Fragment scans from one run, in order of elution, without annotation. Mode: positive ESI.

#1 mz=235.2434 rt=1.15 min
217.1320:24 207.0692:25 203.0627:48 193.1974:13 191.1227:75 189.0756:100 185.0846:69 179.0797:16 176.0888:31 175.0887:60 161.0537:15 159.1076:85 157.1419:31 151.0720:22 147.0674:40 144.0845:11 131.0696:39 119.0848:14

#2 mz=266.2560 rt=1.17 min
248.9577:13 248.2390:40 248.0703:100 247.2092:55 246.1074:19 231.1133:12 230.1177:17 229.8991:11 207.0338:19 176.1209:13 168.0673:18 164.0733:15 162.1361:17 158.0304:66 157.0200:26 144.0204:17 139.0939:45 134.1340:15

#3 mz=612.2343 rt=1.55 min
549.9760:6 427.0184:15 426.0088:13 425.7230:6 399.9364:7 383.0338:12 381.9230:20 363.9626:6 339.0281:46 338.7481:15 338.0130:100 336.0409:7 321.0192:11 319.9988:14 310.0273:24 302.0068:18 292.0201:7 264.0189:5

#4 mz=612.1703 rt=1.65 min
568.0243:10 549.9543:6 524.9764:6 427.0220:16 425.9750:10 424.9583:6 400.2154:9 382.9937:6 381.9588:18 340.0330:8 339.2360:6 339.0200:43 337.9998:100 320.9668:7 319.9756:14 310.0044:19 301.9629:12 292.0065:9

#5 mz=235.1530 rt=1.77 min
217.0513:19 207.0878:33 203.0727:56 193.1105:36 191.1374:76 189.1062:87 185.0812:53 179.1007:19 176.1087:38 175.1227:60 165.1613:13 161.0607:18 159.1037:100 157.1003:41 147.1214:34 144.0613:11 139.0301:13 131.0519:18

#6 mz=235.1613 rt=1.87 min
217.1306:29 207.0974:28 203.0957:55 193.1063:27 191.1437:67 189.1252:59 185.0699:51 179.0686:11 176.1295:31 175.1259:51 165.0962:11 161.1307:15 159.1142:100 157.1060:34 147.1040:28 144.0407:13 133.0861:14 131.0651:24

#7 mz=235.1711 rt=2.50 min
217.0587:14 207.0733:53 203.0889:54 193.0945:29 191.1029:72 189.1097:100 185.0694:46 176.0996:56 175.0652:68 161.0396:22 159.1362:88 157.0903:67 151.0847:13 147.1319:38 135.0966:14 133.0725:16 131.0294:16 119.1308:19

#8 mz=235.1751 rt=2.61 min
217.0926:24 207.1032:41 205.0786:16 203.0775:64 193.0789:20 191.0851:73 189.0908:73 185.0857:48 179.1106:17 176.0751:39 175.0774:60 159.1213:100 157.1317:50 151.0662:19 147.1174:29 138.9889:15 133.0894:14 131.0959:22

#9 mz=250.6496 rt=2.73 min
233.1125:12 232.1385:100 231.1276:8 219.0653:12 209.0364:5 204.9968:11 203.1701:5 191.0349:4 141.1079:4 139.0331:6

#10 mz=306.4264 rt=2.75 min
289.1852:13 288.1573:100 276.1906:30 270.2146:7 258.1731:16

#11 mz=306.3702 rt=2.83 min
289.1305:13 288.1480:100 276.1790:26 270.1718:6 258.1837:15

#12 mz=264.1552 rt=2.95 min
246.1361:100 245.0625:11 244.1041:25 234.9985:7 233.9592:5 228.2470:4 226.1319:12 219.9923:5 198.1483:8 193.1801:4 170.1349:6 151.1004:22

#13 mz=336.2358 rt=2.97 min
318.1502:7 293.1572:14 292.1284:100 274.1914:11 262.1401:5 168.0240:8

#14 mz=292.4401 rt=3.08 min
275.1232:6 274.1625:57 273.1364:6 256.2144:6 198.1100:10 190.1118:9 184.1170:100 183.1820:5 180.0535:4 169.1244:7 163.0765:5 162.0606:12 160.1384:8 150.0791:6 148.1390:6 144.0815:10 134.0676:17 117.1119:5

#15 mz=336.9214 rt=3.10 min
320.1389:67 319.1238:20 318.1333:100 303.1583:24 302.1734:33 301.0909:7 300.1292:42 293.1921:15 292.1555:72 285.1232:12 274.1272:10 257.1739:4 224.1418:8 207.0428:8 194.1061:6 151.0440:24

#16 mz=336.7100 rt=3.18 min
319.0920:16 318.1119:100 301.0984:10 300.1229:35 283.1041:5 224.0794:8 194.0791:6 151.0715:11

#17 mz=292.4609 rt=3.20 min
275.0447:17 274.1076:100 273.1600:15 272.9801:24 256.1979:18 231.0775:11 186.0792:22 184.9767:12 184.1280:87 181.0840:11 166.0377:10 162.1206:19 148.1103:14 146.1164:13 141.0609:11 134.0895:16 124.1091:12 123.0499:10

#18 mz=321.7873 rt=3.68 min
305.1788:7 304.1968:100 303.1973:10 302.1760:50 290.1487:7 286.2234:20 284.2005:12 277.1638:5 276.1935:23 272.2013:6 258.1537:9 190.1033:6

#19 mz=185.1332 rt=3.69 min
139.1154:100 125.1437:78 124.1115:6 111.0842:35

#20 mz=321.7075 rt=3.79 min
304.1719:100 303.1850:11 302.2109:69 286.1916:16 285.1915:5 284.1814:9 276.1855:24 262.1595:4 258.1667:24 190.1145:13

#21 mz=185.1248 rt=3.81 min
175.0216:17 167.0217:26 165.1427:23 158.8342:29 111.0158:100 107.0634:45

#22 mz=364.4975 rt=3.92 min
347.2131:28 346.2047:100 345.1871:6 328.2375:12 310.2443:4

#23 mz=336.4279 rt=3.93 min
319.2400:12 318.1608:56 300.1365:9 279.1492:5 278.1473:37 261.1093:15 260.1309:100 239.1469:4 228.1457:6 222.0706:5 190.0380:5 112.1303:7

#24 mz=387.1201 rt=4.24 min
370.1099:4 369.1315:33 368.0982:6 367.1101:43 349.1183:17 307.0783:10 211.0707:14 210.0619:100 209.0954:79 192.0385:13 191.0800:8

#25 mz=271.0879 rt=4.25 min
254.2324:10 253.2024:12 252.2031:100 251.0125:10 234.2095:5 210.0684:8 208.9869:20 130.0980:5

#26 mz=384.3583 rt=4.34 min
366.1146:15 348.0929:5 210.0736:14 209.0579:100 191.0466:11 176.0249:4 158.0800:4

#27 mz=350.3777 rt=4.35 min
333.2068:23 332.2477:100 314.2462:29 190.1202:10

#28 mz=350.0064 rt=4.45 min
333.2440:17 332.2336:100 331.1957:10 330.2509:49 315.2249:6 314.2123:28 312.2278:23 294.2113:8 224.1922:5 190.1511:6 164.0595:5

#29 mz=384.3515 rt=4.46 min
367.0819:5 366.1376:20 348.1042:4 306.0935:5 210.0559:12 209.0509:100 191.0355:12 176.0666:6

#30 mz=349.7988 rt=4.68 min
333.2364:12 332.2348:100 331.2256:4 330.1974:18 314.2307:43 312.2111:16 294.2075:12 262.1837:4 224.1045:12 190.1160:13

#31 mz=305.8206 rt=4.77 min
288.2010:100 287.1924:11 286.1837:48 270.1899:11 190.1104:14

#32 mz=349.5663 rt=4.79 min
332.2411:100 330.2191:27 314.2133:27 276.1716:16 262.1599:29 190.0934:8

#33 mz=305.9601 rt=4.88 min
288.1893:100 270.2080:15 190.1274:12

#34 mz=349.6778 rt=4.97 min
333.2299:6 332.2249:100 331.2444:6 330.2472:28 314.2144:45 277.1679:4 276.1722:25 258.2010:4 190.0544:7

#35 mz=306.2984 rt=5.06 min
289.1925:11 288.1930:100 286.2424:16 270.2337:15 190.0976:13

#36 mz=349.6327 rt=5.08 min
333.3034:5 332.2340:88 331.2438:25 330.2306:100 314.2288:32 312.2200:6 304.1572:4 303.1503:20 285.1638:14 277.1771:6 276.1709:29 262.2096:5 258.2044:6 190.1336:9

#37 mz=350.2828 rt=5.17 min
333.2367:13 332.2250:100 330.2562:9 315.2263:8 314.2502:33 276.1404:4 190.0883:5 135.0950:5

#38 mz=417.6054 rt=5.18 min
391.1375:5 390.2003:20 389.1615:100 388.1227:43

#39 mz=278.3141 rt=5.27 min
260.2035:23 190.0994:10 171.0976:7 170.1392:100 162.0933:16 150.0394:10 134.0630:5 130.1393:16 129.1003:5 105.0870:6

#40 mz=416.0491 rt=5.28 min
389.1735:17 388.1717:23 387.1630:100 370.1786:4 151.0705:5

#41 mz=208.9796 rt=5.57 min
191.0516:100 167.0033:16 163.1214:26 149.1123:21 137.0527:10 135.0543:16

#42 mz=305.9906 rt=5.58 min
289.0429:5 288.2334:100 287.1206:7 286.1875:32 270.1753:17 208.2353:15 190.1358:13

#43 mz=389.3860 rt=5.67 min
372.1797:9 371.1606:39 345.1447:39 330.1657:19 329.1323:100 312.2189:10 311.1543:47 286.1375:24 285.1042:94 267.1074:15 257.1679:7 207.0549:23 205.0173:14 192.0638:7 189.0829:10 152.0800:8 151.0848:48 123.1257:10

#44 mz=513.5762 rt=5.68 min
497.2576:5 496.1923:28 495.1823:100 485.2447:22 455.2895:8 403.1725:5 402.1853:24 401.1967:38 371.1888:6 362.1501:10 361.1722:29 345.1240:21 343.1524:10 327.1431:12 319.0902:10 243.1526:19 222.1101:15 151.0925:14

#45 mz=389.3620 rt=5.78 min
372.2677:7 371.1759:27 370.1646:7 369.1492:15 345.1076:23 330.1471:16 329.1754:78 328.1282:8 327.1484:27 312.1808:9 311.1535:32 286.1623:12 285.1285:51 267.1793:7 207.0936:9 205.0432:7 152.0202:10 151.0868:100

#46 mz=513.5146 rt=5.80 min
497.1397:4 496.1804:34 495.2100:100 494.1320:8 485.1122:5 401.1834:6 345.1529:13 222.0956:6 151.0791:4

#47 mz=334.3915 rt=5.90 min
317.2630:19 316.2642:100 315.2619:5 314.2921:7 299.2857:5 298.2169:17 190.0837:6

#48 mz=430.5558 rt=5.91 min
414.1331:17 413.1251:54 412.2888:42 411.9951:17 411.2398:22 411.0878:80 401.2056:20 399.0856:17 371.1833:23 370.1009:100 359.2408:25 358.2535:84 357.2417:44 356.2835:29 342.2758:16 340.1324:25 314.3010:22 286.2326:22

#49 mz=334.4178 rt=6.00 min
317.2363:15 316.2383:100 315.2212:6 314.2650:26 298.2771:11 190.1383:6

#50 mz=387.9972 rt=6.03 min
370.1451:6 369.1443:28 329.1823:5 328.1153:21 327.1175:100 310.1123:6 309.1411:21 300.1300:12 272.1551:9 219.0854:29 194.1081:5 177.0934:20 160.0868:8 159.0980:62 152.1091:9 151.0770:85 133.0990:9 123.1318:6

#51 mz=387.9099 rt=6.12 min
371.1631:11 369.1329:5 329.1420:61 327.1253:12 311.1465:23 177.1144:4 159.1063:5 151.1057:100 123.1232:8

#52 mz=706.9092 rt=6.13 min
688.2604:5 662.0223:5 562.3427:9 561.3528:35 560.3474:100 536.9910:6 498.2719:4 400.3156:7 399.3201:17 398.2617:40 380.2768:5 357.2297:7

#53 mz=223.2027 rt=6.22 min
205.0421:100 181.0899:46 174.8969:9 145.9592:5

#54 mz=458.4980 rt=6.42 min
251.1462:20 250.1536:100 232.1682:13 209.0529:23

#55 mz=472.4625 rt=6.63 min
453.1515:7 265.1927:20 264.1599:100 246.1540:9 209.0380:20

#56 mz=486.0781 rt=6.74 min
279.1772:12 278.1873:77 277.2126:20 276.1846:100 260.1990:7 258.2088:9 209.0590:16

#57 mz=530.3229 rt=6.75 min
502.1327:9 323.1769:17 322.2151:100 321.2233:48 320.2126:22 304.2086:10 209.0713:6

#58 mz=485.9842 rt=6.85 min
279.2019:18 278.1740:100 277.1533:24 276.2000:100 260.2257:11 258.1650:18 209.0516:25 167.0947:4

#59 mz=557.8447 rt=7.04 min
351.2507:22 350.2603:100 349.2651:11 348.2334:60 332.2624:9 330.2437:13 312.2185:7 294.2040:6 224.1476:4 209.0679:4

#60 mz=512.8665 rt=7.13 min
306.2178:57 305.1844:25 304.2147:100 288.2089:9 287.1977:21 286.1960:85 268.2021:7 209.0706:16

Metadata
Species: Fungi
MS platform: amaZon X
Preparation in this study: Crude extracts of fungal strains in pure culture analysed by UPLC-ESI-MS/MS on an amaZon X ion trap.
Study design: Crude extracts of many fungal strains isolated from plant root endosphere were profiled by UPLC-ESI-MS/MS for chemotaxonomy. Each run is a different strain in pure culture.
Material: crude extract of pure fungal culture
Method: UPLC-ESI-MS/MS, amaZon X
Setting: root endosphere isolate
Project: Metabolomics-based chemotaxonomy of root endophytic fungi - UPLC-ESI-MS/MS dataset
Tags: Endophytes, Fungi
